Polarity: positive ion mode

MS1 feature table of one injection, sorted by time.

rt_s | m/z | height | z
655 | 140.965 | 1.3e1 | -
655 | 130.970 | 2.3e1 | -
655 | 153.986 | 1.3e1 | -
656 | 128.950 | 2.3e1 | -
656 | 117.964 | 1.1e1 | -
657 | 112.969 | 9.5e0 | -
658 | 139.989 | 3.2e1 | -
658 | 102.092 | 1.6e1 | -
659 | 334.244 | 3.0e1 | -
659 | 487.254 | 2.0e1 | 1
659 | 111.983 | 1.5e1 | -
659 | 506.249 | 1.4e1 | -
659 | 101.074 | 1.2e1 | -
661 | 184.991 | 2.4e1 | -
661 | 128.956 | 2.3e1 | -
661 | 158.967 | 4.4e1 | -
661 | 241.889 | 1.9e1 | -
661 | 115.970 | 1.9e1 | -
662 | 115.966 | 2.3e1 | -
662 | 143.962 | 2.2e1 | -
662 | 117.961 | 6.1e0 | -
662 | 107.069 | 5.1e0 | -
663 | 154.996 | 3.1e1 | -
663 | 334.256 | 2.5e1 | -
663 | 130.966 | 2.2e1 | -
663 | 128.952 | 2.2e1 | -
663 | 113.021 | 1.2e1 | -
663 | 112.521 | 1.6e1 | -
663 | 159.978 | 1.0e1 | -
664 | 159.969 | 9.5e0 | -
664 | 184.986 | 2.7e1 | -
664 | 102.093 | 1.2e1 | -
665 | 479.297 | 3.7e1 | 1
665 | 577.274 | 1.0e1 | -
665 | 153.969 | 7.6e0 | -
665 | 277.217 | 4.5e1 | -
665 | 125.972 | 9.1e0 | -
666 | 115.970 | 2.1e1 | -
666 | 140.958 | 1.2e1 | -
666 | 185.986 | 1.2e1 | -
666 | 579.284 | 4.2e1 | -
666 | 337.273 | 1.3e1 | -
667 | 100.510 | 3.4e1 | -
667 | 100.010 | 8.1e0 | -
667 | 102.098 | 1.3e1 | -
668 | 130.971 | 2.5e1 | -
668 | 334.253 | 2.2e1 | -
668 | 632.208 | 1.5e1 | -
668 | 412.221 | 1.3e1 | -
669 | 174.954 | 5.1e0 | -
670 | 633.209 | 1.7e1 | -
670 | 561.277 | 1.3e1 | -
671 | 184.990 | 2.9e1 | -
671 | 112.520 | 1.5e1 | -
671 | 141.001 | 1.5e1 | -
671 | 100.014 | 1.0e1 | -
672 | 117.959 | 1.4e1 | -
672 | 579.292 | 3.7e1 | -
672 | 102.131 | 7.5e0 | -
672 | 101.011 | 6.1e0 | -
672 | 453.232 | 5.1e0 | -
673 | 169.982 | 1.0e1 | -
673 | 633.200 | 1.3e1 | -
673 | 130.013 | 5.1e0 | -
674 | 165.987 | 1.4e1 | -
674 | 113.020 | 1.3e1 | -
675 | 482.324 | 1.6e1 | -
675 | 110.522 | 9.1e0 | -
675 | 112.963 | 9.1e0 | -
676 | 469.239 | 3.6e1 | -
676 | 239.902 | 5.1e0 | -
676 | 353.269 | 3.8e1 | -
676 | 130.972 | 1.7e1 | -
676 | 185.986 | 1.1e1 | -
677 | 560.188 | 9.1e0 | -
677 | 138.985 | 6.1e0 | -
678 | 115.965 | 2.0e1 | -
678 | 527.244 | 2.0e1 | -
678 | 537.291 | 1.2e1 | -
678 | 125.970 | 7.4e0 | -
679 | 111.522 | 3.2e1 | -
679 | 488.246 | 2.8e1 | -
679 | 113.017 | 1.8e1 | -
679 | 507.266 | 2.0e1 | -
679 | 111.979 | 1.0e1 | -
680 | 505.263 | 1.8e1 | -
680 | 184.987 | 2.3e1 | -
680 | 412.230 | 8.1e0 | -
681 | 138.983 | 9.1e0 | -
681 | 130.970 | 2.2e1 | -
681 | 102.090 | 1.5e1 | -
682 | 488.257 | 3.3e1 | -
682 | 137.971 | 7.1e0 | -
682 | 101.509 | 6.1e0 | -
683 | 154.997 | 2.6e1 | -
684 | 139.992 | 3.6e1 | -
684 | 241.892 | 1.7e1 | -
684 | 452.235 | 2.9e1 | -
684 | 184.992 | 2.7e1 | -
684 | 471.155 | 1.2e1 | -
685 | 143.961 | 3.5e1 | -
685 | 115.968 | 2.7e1 | -
685 | 287.629 | 1.5e1 | -
685 | 102.093 | 1.4e1 | -
685 | 278.626 | 7.1e0 | -
686 | 113.016 | 1.9e1 | -
686 | 169.983 | 9.1e0 | -
686 | 289.633 | 7.1e0 | -
686 | 452.245 | 2.1e1 | -
686 | 580.279 | 1.8e1 | -
686 | 523.268 | 1.1e1 | -
687 | 337.266 | 1.2e1 | -
687 | 259.208 | 1.1e1 | -
688 | 537.303 | 3.7e1 | -
688 | 101.068 | 7.1e0 | -
689 | 102.034 | 6.1e0 | -
689 | 143.966 | 2.9e1 | -
689 | 111.977 | 1.6e1 | -
690 | 261.227 | 2.2e1 | -
690 | 101.073 | 1.5e1 | -
690 | 482.317 | 8.1e0 | -
691 | 201.011 | 2.7e1 | -
691 | 158.004 | 7.5e0 | -
691 | 110.524 | 6.1e0 | -
692 | 532.348 | 2.3e1 | -
692 | 100.010 | 7.1e0 | -
692 | 577.225 | 7.0e0 | -
692 | 140.998 | 1.9e1 | -
692 | 505.246 | 1.1e1 | -
693 | 469.231 | 4.1e1 | -
693 | 597.320 | 1.5e1 | -
693 | 112.521 | 1.4e1 | -
694 | 522.331 | 4.4e1 | -
694 | 182.978 | 3.2e1 | -
694 | 115.966 | 2.6e1 | -
694 | 580.285 | 1.3e1 | -
694 | 125.974 | 7.1e0 | -
694 | 333.249 | 3.6e1 | -
695 | 184.992 | 3.4e1 | -
695 | 130.972 | 1.9e1 | -
695 | 488.247 | 1.7e1 | -
696 | 140.959 | 1.6e1 | -
696 | 101.509 | 7.1e0 | -
696 | 579.288 | 2.4e1 | -
697 | 471.131 | 9.1e0 | -
697 | 142.963 | 6.3e0 | -
697 | 113.019 | 2.0e1 | -
698 | 182.981 | 3.9e1 | -
698 | 102.094 | 1.6e1 | -
698 | 279.248 | 1.3e1 | -
698 | 153.990 | 8.4e0 | -
699 | 632.169 | 5.1e0 | -
700 | 110.522 | 7.1e0 | -
701 | 532.351 | 1.5e1 | -
701 | 128.953 | 1.9e1 | -
701 | 145.960 | 1.3e1 | -
701 | 159.970 | 1.2e1 | -
702 | 201.008 | 2.1e1 | -
702 | 597.280 | 1.2e1 | -
702 | 113.018 | 2.0e1 | -
702 | 223.986 | 1.3e1 | -
703 | 100.014 | 1.5e1 | -
704 | 489.265 | 2.2e1 | -
704 | 507.272 | 1.3e1 | -
704 | 537.316 | 1.3e1 | -
704 | 178.994 | 6.1e0 | -
704 | 256.916 | 6.1e0 | -
705 | 165.992 | 1.5e1 | -
705 | 102.125 | 8.2e0 | -
706 | 496.345 | 2.8e1 | -
706 | 115.969 | 2.6e1 | -
706 | 335.264 | 2.4e1 | -
706 | 145.959 | 1.9e1 | -
706 | 213.896 | 5.1e0 | -
707 | 110.020 | 3.8e1 | -
707 | 184.987 | 3.6e1 | -
708 | 186.975 | 3.6e1 | -
708 | 153.984 | 6.5e0 | -
708 | 130.968 | 1.9e1 | -
708 | 185.989 | 1.1e1 | -
709 | 158.008 | 9.1e0 | -
710 | 202.998 | 5.1e0 | -
710 | 572.432 | 1.5e1 | -
711 | 542.433 | 1.3e1 | -
711 | 523.287 | 5.1e0 | -
711 | 178.997 | 6.1e0 | -
711 | 102.033 | 5.4e0 | -
712 | 169.980 | 9.1e0 | -
712 | 100.010 | 8.3e0 | -
713 | 140.998 | 2.1e1 | -
713 | 101.071 | 1.3e1 | -
713 | 140.961 | 1.0e1 | -
713 | 101.012 | 8.1e0 | -
713 | 165.990 | 1.5e1 | -
713 | 156.992 | 9.1e0 | -
713 | 114.013 | 7.1e0 | -
714 | 115.966 | 2.6e1 | -
714 | 130.968 | 2.0e1 | -
714 | 169.987 | 1.1e1 | -
714 | 522.279 | 1.4e1 | -
